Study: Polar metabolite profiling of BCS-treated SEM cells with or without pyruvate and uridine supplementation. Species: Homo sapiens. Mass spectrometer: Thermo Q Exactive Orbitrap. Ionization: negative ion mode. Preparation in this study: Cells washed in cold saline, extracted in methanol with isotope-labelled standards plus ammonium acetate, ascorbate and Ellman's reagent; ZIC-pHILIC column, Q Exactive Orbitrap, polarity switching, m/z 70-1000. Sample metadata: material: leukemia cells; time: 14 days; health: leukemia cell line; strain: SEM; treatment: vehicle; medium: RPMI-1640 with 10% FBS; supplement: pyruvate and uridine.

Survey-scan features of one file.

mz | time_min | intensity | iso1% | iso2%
394.965 | 0.12 | 4.1e5 | 18 | 8
257.981 | 0.12 | 7.5e4 | - | -
306.985 | 0.12 | 5.7e4 | - | -
93.019 | 0.22 | 7.1e4 | - | -
166.054 | 0.48 | 4.7e5 | - | -
194.906 | 0.79 | 4.6e5 | - | -
195.906 | 0.79 | 7.5e4 | - | -
116.928 | 0.97 | 3.1e5 | - | -
80.965 | 1.02 | 3.2e5 | - | -
93.019 | 1.05 | 8.8e4 | - | -
272.883 | 1.10 | 1.5e5 | - | -
166.054 | 1.57 | 4.5e5 | - | -
647.249 | 1.72 | 7.8e4 | - | -
675.283 | 1.72 | 5.4e4 | - | -
747.521 | 1.72 | 7.1e5 | - | -
865.509 | 1.72 | 3.1e5 | 54 | -
867.523 | 1.72 | 1.9e5 | 52 | -
819.522 | 1.72 | 1.8e5 | 53 | -
773.539 | 1.72 | 1.7e5 | - | -
534.301 | 1.72 | 1.4e5 | 29 | -
821.536 | 1.72 | 1.1e5 | - | -
869.537 | 1.72 | 1.0e5 | - | -
769.507 | 1.72 | 7.0e4 | - | -
745.505 | 1.72 | 6.6e4 | - | -
182.964 | 1.72 | 6.1e4 | - | -
484.305 | 1.74 | 6.1e5 | 23 | -
836.552 | 1.75 | 6.2e5 | 44 | -
838.567 | 1.75 | 5.3e5 | 50 | -
834.533 | 1.75 | 5.2e5 | - | -
775.555 | 1.75 | 3.0e5 | 49 | -
911.570 | 1.75 | 2.3e5 | - | -
909.555 | 1.75 | 1.3e5 | - | -
456.274 | 1.75 | 9.1e4 | - | -
93.019 | 1.75 | 8.4e4 | - | -
314.133 | 1.75 | 8.0e4 | - | -
462.257 | 1.75 | 6.0e4 | - | -
435.312 | 1.75 | 5.9e4 | - | -
883.540 | 1.77 | 1.0e6 | 54 | -
786.534 | 1.77 | 6.3e5 | - | -
810.533 | 1.77 | 6.1e5 | 47 | -
760.519 | 1.77 | 5.8e5 | 43 | -
863.571 | 1.77 | 5.3e5 | 52 | -
861.556 | 1.77 | 4.4e5 | - | -
812.548 | 1.77 | 4.0e5 | 40 | -
626.273 | 1.77 | 3.8e5 | - | -
393.769 | 1.77 | 3.7e5 | - | -
98.398 | 1.77 | 2.4e5 | - | -
668.284 | 1.77 | 7.9e4 | - | -
312.291 | 1.79 | 5.9e5 | - | -
434.309 | 1.79 | 2.7e5 | - | -
750.550 | 1.80 | 8.7e5 | 41 | -
764.529 | 1.80 | 8.4e5 | 42 | -
748.531 | 1.80 | 6.0e5 | 44 | -
742.542 | 1.80 | 5.8e5 | - | -
284.259 | 1.80 | 5.4e5 | - | -
722.516 | 1.80 | 5.2e5 | - | -
281.249 | 1.82 | 4.9e5 | 25 | -
183.011 | 1.82 | 8.0e5 | - | -
295.137 | 1.82 | 4.5e5 | - | -
269.248 | 1.82 | 3.8e5 | - | -
265.148 | 1.82 | 3.7e5 | - | -
153.990 | 1.82 | 3.2e5 | - | -
327.163 | 1.82 | 2.7e5 | - | -
325.148 | 1.82 | 2.6e5 | - | -
309.153 | 1.84 | 4.4e5 | - | -
378.798 | 1.84 | 3.9e5 | - | -
391.024 | 1.85 | 1.1e6 | - | -
350.015 | 1.85 | 8.9e5 | - | -
290.990 | 1.85 | 7.9e5 | - | -
257.990 | 1.85 | 6.7e5 | - | -
410.978 | 1.85 | 5.6e5 | - | -
323.169 | 1.85 | 4.8e5 | - | -
506.978 | 1.85 | 4.0e5 | - | -
844.576 | 1.85 | 3.8e5 | - | -
106.995 | 1.85 | 3.6e5 | - | -
363.978 | 1.85 | 3.5e5 | - | -
122.990 | 1.85 | 3.1e5 | - | -
150.014 | 1.85 | 2.3e5 | - | -
447.135 | 1.87 | 7.2e5 | - | -
289.024 | 1.87 | 3.8e5 | - | -
275.979 | 1.87 | 1.2e6 | - | -
870.592 | 1.87 | 1.0e6 | - | -
151.981 | 1.87 | 7.2e5 | - | -
168.966 | 1.87 | 7.1e5 | - | -
94.753 | 1.87 | 6.8e5 | - | -
336.327 | 1.87 | 5.7e5 | - | -
185.969 | 1.87 | 5.7e5 | - | -
123.999 | 1.87 | 5.3e5 | - | -
815.032 | 1.87 | 5.0e5 | - | -
336.012 | 1.87 | 4.9e5 | - | -
225.010 | 1.87 | 4.8e5 | - | -
108.003 | 1.87 | 4.0e5 | - | -
768.553 | 1.87 | 3.8e5 | - | -
388.061 | 1.87 | 3.6e5 | - | -
289.980 | 1.87 | 3.4e5 | - | -
154.962 | 1.87 | 3.0e5 | - | -
288.015 | 1.87 | 2.9e5 | - | -
135.986 | 1.87 | 2.4e5 | - | -
341.060 | 1.87 | 2.2e5 | - | -
382.999 | 1.89 | 7.0e5 | - | -
353.974 | 1.89 | 4.5e5 | - | -
224.002 | 1.90 | 1.2e6 | - | -
94.114 | 1.90 | 1.1e6 | - | -
868.576 | 1.90 | 9.1e5 | 45 | -
792.543 | 1.90 | 8.6e5 | 47 | -
227.202 | 1.90 | 8.6e5 | - | -
848.608 | 1.90 | 8.3e5 | - | -
259.984 | 1.90 | 8.3e5 | - | -
420.033 | 1.90 | 7.0e5 | - | -
318.998 | 1.90 | 6.8e5 | - | -
105.751 | 1.90 | 6.6e5 | - | -
798.253 | 1.90 | 6.5e5 | - | -
842.561 | 1.90 | 6.1e5 | - | -
818.559 | 1.90 | 6.1e5 | - | -
744.557 | 1.90 | 5.8e5 | - | -
122.991 | 1.90 | 5.8e5 | - | -
239.129 | 1.90 | 5.5e5 | - | -
832.987 | 1.90 | 5.2e5 | - | -
336.021 | 1.90 | 4.8e5 | - | -
179.017 | 1.90 | 3.8e5 | - | -
94.113 | 1.90 | 3.3e5 | - | -
308.990 | 1.90 | 3.3e5 | - | -
334.001 | 1.90 | 2.5e5 | - | -
416.946 | 1.90 | 2.0e5 | - | -
393.022 | 1.92 | 8.7e5 | 23 | -
305.019 | 1.92 | 8.0e5 | - | -
847.597 | 1.92 | 7.9e5 | - | -
212.002 | 1.92 | 7.1e5 | - | -
352.981 | 1.92 | 5.7e5 | - | -
337.012 | 1.92 | 4.3e5 | - | -
316.011 | 1.92 | 3.5e5 | - | -
332.974 | 1.92 | 3.4e5 | - | -
457.975 | 1.92 | 3.1e5 | - | -
154.996 | 1.92 | 2.9e5 | - | -
241.217 | 1.92 | 2.9e5 | - | -
213.186 | 1.92 | 2.6e5 | - | -
269.212 | 1.92 | 2.4e5 | - | -
485.992 | 1.92 | 2.3e5 | - | -
210.041 | 1.92 | 2.2e5 | - | -
235.170 | 1.92 | 2.0e5 | - | -
230.994 | 1.92 | 1.8e5 | - | -
234.064 | 1.92 | 1.5e5 | - | -
181.016 | 1.92 | 1.5e5 | - | -
294.117 | 1.92 | 1.4e5 | - | -
257.980 | 1.94 | 7.5e5 | - | -
458.969 | 1.94 | 7.1e5 | - | -
269.139 | 1.94 | 4.9e5 | - | -
223.028 | 1.94 | 3.7e5 | - | -
205.160 | 1.94 | 2.8e5 | - | -
745.561 | 1.94 | 2.7e5 | - | -
76.970 | 1.94 | 2.4e5 | - | -
223.134 | 1.94 | 2.1e5 | - | -
252.481 | 1.94 | 2.1e5 | - | -
200.174 | 1.94 | 2.0e5 | - | -
271.228 | 1.94 | 1.7e5 | - | -
338.106 | 1.94 | 1.6e5 | - | -
227.165 | 1.94 | 1.5e5 | - | -
469.365 | 1.94 | 1.4e5 | - | -
267.160 | 1.94 | 1.3e5 | - | -
349.978 | 1.96 | 9.3e5 | - | -
251.483 | 1.96 | 4.4e5 | - | -
551.957 | 1.96 | 4.1e5 | - | -
639.901 | 1.96 | 3.3e5 | - | -
354.102 | 1.96 | 2.8e5 | - | -
505.970 | 1.96 | 1.9e5 | - | -
350.985 | 1.97 | 7.0e5 | - | -
503.972 | 1.97 | 3.6e5 | - | -
216.124 | 1.97 | 2.8e5 | - | -
616.474 | 1.97 | 2.0e5 | - | -
402.021 | 1.97 | 1.5e5 | - | -
237.482 | 1.97 | 1.2e5 | - | -
227.997 | 1.97 | 1.1e5 | - | -
335.223 | 1.97 | 9.7e4 | - | -
257.239 | 1.97 | 8.9e4 | - | -
291.160 | 1.97 | 7.3e4 | - | -
297.243 | 1.97 | 5.9e4 | - | -
258.007 | 1.99 | 5.2e5 | 18 | -
285.207 | 1.99 | 8.8e4 | - | -
395.020 | 1.99 | 8.0e4 | - | -
763.566 | 1.99 | 1.1e6 | 56 | 14
185.155 | 1.99 | 5.2e5 | - | -
193.008 | 1.99 | 4.6e5 | - | -
849.611 | 1.99 | 3.7e5 | - | -
860.615 | 1.99 | 3.3e5 | 55 | -
249.150 | 1.99 | 2.6e5 | - | -
499.100 | 1.99 | 2.5e5 | - | -
211.134 | 1.99 | 2.4e5 | - | -
209.155 | 1.99 | 1.6e5 | - | -
235.134 | 1.99 | 1.5e5 | - | -
459.972 | 1.99 | 1.3e5 | - | -
229.144 | 1.99 | 1.2e5 | - | -
765.531 | 1.99 | 1.2e5 | - | -
334.980 | 1.99 | 1.1e5 | - | -
340.203 | 1.99 | 1.0e5 | - | -
640.905 | 1.99 | 9.8e4 | - | -
183.139 | 1.99 | 9.3e4 | - | -
214.489 | 1.99 | 7.7e4 | - | -
874.623 | 1.99 | 7.6e4 | - | -
314.951 | 1.99 | 6.7e4 | - | -
255.123 | 1.99 | 6.3e4 | - | -
